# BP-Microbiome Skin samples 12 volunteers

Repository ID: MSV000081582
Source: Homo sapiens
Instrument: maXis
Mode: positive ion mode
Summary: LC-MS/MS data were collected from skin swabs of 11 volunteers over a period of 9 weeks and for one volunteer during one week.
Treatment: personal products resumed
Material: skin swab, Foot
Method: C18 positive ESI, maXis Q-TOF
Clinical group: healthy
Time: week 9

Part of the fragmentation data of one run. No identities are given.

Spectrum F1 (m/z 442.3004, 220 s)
Large: [442.300]
Medium: [103.075, 129.089, 159.121, 161.103, 173.076, 173.115, 191.124, 191.152, 335.947, 341.207, 371.132, 382.236, 385.285, 408.250, 426.276, 427.330, 439.864]

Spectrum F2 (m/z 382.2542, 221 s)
Large: [382.255]
Medium: [86.092, 102.063, 123.044, 127.072, 185.058, 186.128, 193.119, 232.094, 291.107, 297.066, 331.197, 341.961, 345.208, 362.138, 365.136, 372.685, 380.214]

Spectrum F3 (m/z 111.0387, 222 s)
Large: [82.023, 87.002, 88.020, 96.008, 99.009]
Medium: [89.026, 102.043, 102.088]

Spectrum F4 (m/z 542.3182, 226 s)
Large: [172.089, 542.314]
Medium: [111.045, 129.052, 173.083, 177.050, 184.073, 185.131, 208.073, 256.073, 271.099, 329.103, 357.120, 465.274, 498.491, 525.296, 525.487, 527.302]

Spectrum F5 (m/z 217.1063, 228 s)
Large: [171.123, 185.088, 199.124, 217.106]
Medium: [183.106, 195.069]
Small: [149.905]

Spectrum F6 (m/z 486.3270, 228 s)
Large: [171.117, 175.114, 177.077, 202.129, 229.069, 265.139, 284.088, 363.179, 364.127, 369.262, 407.130, 423.198, 433.247, 437.142, 453.290, 461.145, 466.145, 483.288]

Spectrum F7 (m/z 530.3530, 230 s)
Large: [87.992, 89.058, 90.053, 103.076, 156.076, 210.094, 218.019, 219.184, 223.136, 227.058, 241.198, 302.114, 364.104, 377.185, 496.328, 509.214, 527.339, 530.353]

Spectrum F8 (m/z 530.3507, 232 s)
Large: [103.073, 117.089, 169.098, 209.075, 217.090, 264.970, 304.156, 341.211, 356.872, 359.152, 447.199, 479.315]
Medium: [134.100, 179.135, 187.130, 304.072, 477.223, 527.211]

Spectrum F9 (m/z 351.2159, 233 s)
Large: [351.212]
Medium: [101.957, 103.074, 137.098, 145.045, 147.116, 156.061, 187.073, 189.113, 192.101, 211.131, 219.066, 223.091, 262.108, 307.120, 312.112, 329.078, 333.190]

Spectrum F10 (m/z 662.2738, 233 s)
Large: [167.071, 177.056, 191.072, 209.080, 367.118]
Medium: [95.052, 178.059, 181.046, 183.087, 219.105, 253.076, 255.097, 279.104, 289.143, 391.723, 417.159, 418.156, 591.290]

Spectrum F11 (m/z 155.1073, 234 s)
Large: [95.084, 110.076, 113.061]
Medium: [108.076, 109.101, 110.104, 111.097, 114.971, 131.974, 136.954, 137.097]

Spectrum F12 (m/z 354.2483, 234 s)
Large: [97.059, 103.077, 319.328, 335.183, 354.244]
Medium: [114.105, 123.115, 163.108, 184.070, 197.126, 203.142, 213.113, 217.119, 229.127, 235.123, 275.176, 300.206, 303.117]

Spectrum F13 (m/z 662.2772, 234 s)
Large: [181.048, 209.080, 417.149]
Medium: [118.089, 133.085, 141.876, 167.067, 191.075, 299.077, 325.103, 357.135, 358.154, 359.140, 442.829, 563.571, 604.712, 625.896, 660.356]

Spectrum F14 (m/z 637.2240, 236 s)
Large: [637.230]
Medium: [163.080, 175.071, 193.086, 202.143, 223.130, 235.096, 261.085, 306.086, 308.173, 419.171, 440.142, 613.854, 622.394, 634.324, 635.205, 635.318, 635.416]

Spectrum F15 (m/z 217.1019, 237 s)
Large: [173.084, 193.092, 200.072, 217.103]
Medium: [91.054, 111.043, 127.077, 135.113, 155.016, 155.087, 155.109, 158.993, 159.088, 172.097, 176.078, 183.106, 201.082, 204.069]

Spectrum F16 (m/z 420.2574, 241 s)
Large: [99.045, 123.044, 123.080, 156.111, 181.083, 189.107, 205.124, 217.102, 222.086, 229.142, 237.143, 243.118, 286.052, 307.194, 326.210, 351.250, 385.226, 405.199]

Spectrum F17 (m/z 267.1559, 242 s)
Large: [101.095, 149.098, 159.073, 215.071, 232.170, 267.155]
Medium: [166.094, 174.158, 175.096, 249.038, 249.147, 249.188, 251.188]

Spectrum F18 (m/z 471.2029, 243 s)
Large: [309.147]
Medium: [129.052, 133.064, 160.045, 170.115, 195.078, 196.090, 216.116, 229.081, 231.087, 233.079, 261.116, 309.092, 310.154, 310.232, 367.206, 455.226, 468.271]

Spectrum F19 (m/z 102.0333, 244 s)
Large: [97.031]
Medium: [83.043, 88.021]

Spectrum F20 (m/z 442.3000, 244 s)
Large: [103.074, 125.099, 133.085, 149.059, 175.101, 181.051, 253.000, 304.100, 322.651, 391.263, 423.108]
Medium: [183.095, 226.091, 293.084, 342.097, 427.285, 439.193, 439.242]

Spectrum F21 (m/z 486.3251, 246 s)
Large: [147.104, 486.324]
Medium: [99.043, 103.075, 115.069, 119.005, 125.097, 137.060, 161.098, 201.110, 270.140, 271.090, 319.186, 349.159, 387.204, 387.251, 483.239, 483.279]

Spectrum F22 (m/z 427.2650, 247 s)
Large: [219.083, 395.279, 425.242, 427.266]
Medium: [105.071, 152.923, 154.135, 156.071, 190.090, 193.122, 201.135, 203.145, 209.113, 254.155, 261.089, 295.103, 319.193, 425.313]

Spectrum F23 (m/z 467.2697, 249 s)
Large: [147.078, 175.109, 193.120, 265.084, 291.083, 401.263, 410.136, 448.150, 449.256, 465.271, 467.272]
Medium: [113.095, 121.044, 205.062, 251.127, 267.156, 315.055, 431.235]

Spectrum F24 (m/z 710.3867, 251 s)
Large: [278.190]
Medium: [233.129, 279.191]
Small: [178.073, 180.084, 203.063, 205.107, 227.127, 234.133, 235.068, 250.993, 278.998, 280.200, 339.136, 455.282, 562.175, 563.449, 578.832]

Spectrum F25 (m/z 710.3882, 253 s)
Large: [278.190]
Medium: [191.086, 211.135, 233.133, 243.128, 245.082, 279.193, 279.244, 309.116]
Small: [91.056, 143.070, 147.119, 183.060, 191.067, 193.103, 333.191, 353.112, 361.227]

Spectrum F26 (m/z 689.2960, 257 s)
Large: [689.300]
Medium: [85.026, 139.114, 177.108, 185.126, 245.091, 307.113, 311.168, 355.199, 372.106, 383.251, 401.128, 412.216, 453.218, 475.198, 479.176, 583.336, 686.398]

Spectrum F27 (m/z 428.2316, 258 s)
Large: [428.235]
Medium: [101.063, 107.080, 143.110, 151.078, 151.117, 153.093, 153.127, 166.087, 222.062, 229.090, 245.051, 295.188, 349.178, 359.216, 383.018, 387.192, 426.260]

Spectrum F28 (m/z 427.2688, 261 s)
Large: [427.271]
Medium: [99.041, 116.069, 119.100, 121.098, 122.041, 128.865, 155.106, 243.118, 261.114, 315.033, 321.235, 382.749, 391.211, 393.227, 418.764, 419.683, 425.203]

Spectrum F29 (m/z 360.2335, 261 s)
Large: [105.034, 163.075]
Medium: [114.101, 121.063, 126.104, 147.044, 163.100, 171.104, 173.050, 222.068, 231.104, 240.072, 243.215, 273.125, 291.188, 296.206, 322.183, 326.206]

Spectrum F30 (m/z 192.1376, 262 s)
Large: [192.136]
Medium: [87.041, 119.049, 129.056, 133.096, 147.119, 161.065, 164.145, 170.042, 170.977, 172.950, 173.977, 177.103]
Small: [139.974]

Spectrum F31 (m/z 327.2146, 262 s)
Large: [99.041, 195.102, 275.202, 309.172, 325.137]
Medium: [123.078, 174.066, 193.122, 207.076, 221.150, 247.083, 267.149, 290.202, 309.221, 310.169, 312.178, 313.180, 327.217]

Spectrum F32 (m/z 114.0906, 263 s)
Large: [114.091]
Medium: [96.078]

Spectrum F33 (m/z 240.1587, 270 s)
Large: [105.032, 163.078, 163.108, 178.120, 221.204]
Medium: [118.085, 200.991]

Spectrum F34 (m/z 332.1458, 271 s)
Large: [149.059]
Medium: [79.056, 95.083, 105.032, 127.077, 133.062, 140.956, 150.065, 167.072, 177.108, 185.183, 189.107, 206.125, 252.128, 295.155, 295.226, 296.230, 313.103]

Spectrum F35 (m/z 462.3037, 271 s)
Large: [109.101, 116.074, 125.090, 133.066, 139.105, 169.048, 221.151, 233.149, 239.087, 241.139, 267.172, 319.193, 320.989, 329.208, 351.172, 362.236, 378.201, 427.256]

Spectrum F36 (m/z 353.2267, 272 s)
Large: [351.177, 353.229]
Medium: [148.085, 192.118, 227.100, 251.134, 257.210, 285.118, 295.024, 296.258, 298.143, 307.173, 313.219, 315.185, 335.278, 337.169, 337.199, 351.218]

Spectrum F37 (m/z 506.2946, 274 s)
Large: [125.092, 172.086, 176.110, 177.111, 181.123, 209.120, 217.125, 227.127, 389.150, 394.289, 395.114, 453.244, 453.271, 471.262, 472.271]
Medium: [343.186, 393.196, 490.241]

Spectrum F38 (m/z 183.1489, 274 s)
Large: [156.139, 183.146]
Medium: [84.955, 95.083, 100.072, 105.898, 113.959, 117.951, 125.055, 131.975, 138.129, 141.958, 156.079, 159.972, 165.125, 167.144, 170.967]

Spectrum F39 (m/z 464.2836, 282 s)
Large: [135.115, 149.059, 157.101, 239.152, 245.139, 251.109, 291.948, 333.206, 371.236, 381.676, 405.188, 411.241, 429.252]
Medium: [171.081, 173.120, 269.177, 343.230, 447.251]

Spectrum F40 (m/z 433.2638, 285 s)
Large: [251.178, 365.277, 399.245, 431.243]
Medium: [111.087, 131.083, 155.077, 240.260, 245.075, 285.077, 297.734, 305.172, 308.030, 355.173, 365.311, 395.055, 417.209, 431.201]

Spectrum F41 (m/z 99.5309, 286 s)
Large: [97.029]
Medium: [80.993, 88.020, 89.073]

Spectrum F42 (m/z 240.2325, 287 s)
Large: [240.234]
Medium: [163.078, 164.079, 178.049, 195.125, 217.099]
Small: [207.151]

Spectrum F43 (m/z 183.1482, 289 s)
Large: [118.959, 125.057, 148.085, 159.973, 183.148]
Medium: [97.966, 123.042, 127.977, 137.094, 141.959, 156.133, 157.138, 164.964, 165.160, 171.987]

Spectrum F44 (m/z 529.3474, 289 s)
Large: [127.045, 163.056, 529.348]
Medium: [110.104, 111.078, 118.046, 123.117, 133.087, 143.108, 145.047, 197.138, 255.123, 288.052, 325.118, 339.165, 365.691, 496.346, 527.333]

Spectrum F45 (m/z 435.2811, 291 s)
Large: [107.086, 113.063, 139.048, 153.085, 183.084, 233.082, 268.164, 277.168, 297.165, 327.209, 331.035, 332.680, 349.170, 381.234, 398.277, 402.255, 407.162, 424.777]

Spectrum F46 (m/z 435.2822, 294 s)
Large: [435.285]
Medium: [81.068, 93.066, 95.060, 97.098, 162.099, 180.113, 181.131, 186.112, 209.118, 249.150, 283.124, 293.159, 374.872, 392.952, 419.761, 433.217, 433.266]

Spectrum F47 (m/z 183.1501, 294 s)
Large: [156.137]
Medium: [99.047, 113.963, 121.098, 125.983, 137.094, 141.959, 142.960, 157.138, 158.002, 159.967, 183.147]

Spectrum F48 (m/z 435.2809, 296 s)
Large: [121.039, 139.050, 140.059, 179.034, 237.139, 262.240, 382.213, 410.752, 415.222, 435.281]
Medium: [307.176, 318.167, 345.170, 353.354, 382.185, 397.136, 399.266, 416.789]

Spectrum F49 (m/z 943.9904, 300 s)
Large: [262.916, 379.176, 943.994]
Medium: [196.193, 209.087, 267.149, 323.073, 338.276, 453.040, 469.141, 475.670, 515.270, 546.310, 785.327, 872.399, 884.389, 929.302, 941.474]

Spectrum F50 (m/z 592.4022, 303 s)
Large: [214.112, 227.125, 235.162, 337.198, 383.294, 399.241, 417.242, 539.359]
Medium: [107.084, 195.141, 245.139, 319.175, 397.227, 536.044, 559.348, 571.399, 589.373, 590.430]

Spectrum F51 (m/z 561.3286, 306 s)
Large: [89.067, 97.102, 107.088, 143.112, 214.110, 227.133, 333.206, 345.876, 355.206, 359.204, 373.225, 374.295, 501.172, 505.337, 523.289, 543.317, 544.336, 559.247]

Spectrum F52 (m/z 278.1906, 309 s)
Large: [278.194]
Medium: [80.948, 90.980, 109.097, 111.081, 117.070, 123.077, 167.079, 191.078, 193.097, 205.097, 222.854, 233.127, 237.942, 248.282, 250.942, 254.932]

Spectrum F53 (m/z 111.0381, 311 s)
Large: [87.002, 88.024, 97.025, 99.013]
Medium: [96.010, 97.072, 100.981, 101.027, 105.904]
Small: [91.023]

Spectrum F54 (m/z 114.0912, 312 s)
Large: [114.091]
Small: [114.006]

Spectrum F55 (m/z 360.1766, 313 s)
Large: [112.143, 163.074, 221.154, 232.070, 279.217, 314.868]
Medium: [85.061, 107.012, 129.088, 155.104, 165.058, 228.137, 237.017, 268.086, 287.041, 291.195, 325.166, 325.206]

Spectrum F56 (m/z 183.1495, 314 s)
Large: [156.137, 159.967, 175.030, 183.151]
Medium: [105.031, 115.967, 116.061, 141.958, 173.084]
Small: [108.954]

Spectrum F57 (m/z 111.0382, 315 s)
Large: [97.026, 99.009]
Medium: [79.015]

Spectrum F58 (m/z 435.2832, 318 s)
Large: [435.280]
Medium: [121.039, 137.100, 139.051, 147.114, 162.068, 171.063, 190.111, 196.045, 221.071, 246.269, 313.184, 319.193, 381.241, 417.277, 419.333, 433.206, 433.277]

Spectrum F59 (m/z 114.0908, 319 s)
Large: [114.090]

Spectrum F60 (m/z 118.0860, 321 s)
Large: [118.086]
Small: [105.322]

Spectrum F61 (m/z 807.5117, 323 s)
Large: [393.306]
Medium: [173.100, 189.121, 203.148, 223.077, 268.260, 269.271, 293.115, 300.203, 309.141, 335.301, 394.310, 437.196, 438.190, 459.254, 521.287, 803.498, 805.397]

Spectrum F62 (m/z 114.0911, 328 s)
Large: [114.091]
Small: [76.557]

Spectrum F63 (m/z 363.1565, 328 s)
Large: [112.097, 123.088, 163.075, 201.155, 203.131, 247.243, 267.162, 283.214, 294.915, 305.166, 311.263, 326.228, 338.993, 345.204, 345.277, 361.163, 361.234, 363.157]

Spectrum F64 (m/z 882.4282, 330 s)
Large: [215.190, 537.029, 882.432]
Medium: [111.041, 155.072, 211.092, 213.165, 218.113, 273.102, 410.877, 463.244, 468.336, 497.103, 525.341, 561.238, 575.136, 866.411, 879.508]

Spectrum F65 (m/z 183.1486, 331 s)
Large: [140.115, 162.013]
Medium: [100.075, 113.959, 123.864, 141.957, 142.096, 156.139, 159.972, 165.135]

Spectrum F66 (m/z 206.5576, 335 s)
Large: [105.032, 197.014]
Medium: [106.037, 115.078, 160.989, 178.997, 185.995, 195.054, 204.056]
Small: [106.066, 195.027]

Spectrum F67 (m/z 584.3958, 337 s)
Large: [284.189]
Medium: [97.106, 121.100, 149.056, 153.125, 227.127, 269.925, 271.207, 282.278, 285.189, 287.007, 302.206, 322.269, 343.237, 371.243, 527.366, 542.298, 546.482]

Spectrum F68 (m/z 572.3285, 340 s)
Large: [227.133, 227.172, 231.174, 289.140, 311.147, 337.107, 354.229, 361.238, 365.205, 532.969]
Medium: [136.078, 306.177, 343.131, 444.286, 483.327, 518.343, 537.341, 554.373]

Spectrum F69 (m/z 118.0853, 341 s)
Large: [118.086]
Medium: [111.359]

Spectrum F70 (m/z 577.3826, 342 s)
Large: [99.043, 157.104, 191.144, 200.119, 212.098, 223.148, 225.115, 255.170, 261.111, 264.126, 269.177, 312.853, 367.107, 483.344, 535.096, 539.353, 541.363, 557.349]

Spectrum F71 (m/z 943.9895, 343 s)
Large: [943.984]
Medium: [179.146, 239.137, 273.151, 313.075, 325.148, 343.145, 394.253, 502.160, 525.186, 561.181, 563.354, 672.688, 679.201, 796.845, 815.834, 891.628, 941.506]

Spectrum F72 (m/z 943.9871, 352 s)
Large: [943.999]
Medium: [191.141, 253.154, 255.116, 321.141, 321.224, 323.126, 391.916, 533.432, 629.261, 634.989, 641.428, 768.410, 773.267, 817.816, 826.657, 863.864, 892.375]

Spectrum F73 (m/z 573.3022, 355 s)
Large: [313.274]
Medium: [109.030, 140.065, 159.113, 173.023, 187.147, 215.137, 229.141, 235.206, 299.156, 308.191, 331.177, 370.294, 404.787, 505.194, 537.273, 555.289, 556.287]

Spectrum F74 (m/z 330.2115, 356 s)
Large: [105.037, 149.059, 149.086, 295.220]
Medium: [106.035, 135.002, 157.924, 163.077, 174.118, 180.180, 209.110, 211.176, 211.211, 217.107, 279.197, 294.266, 305.162, 305.992]
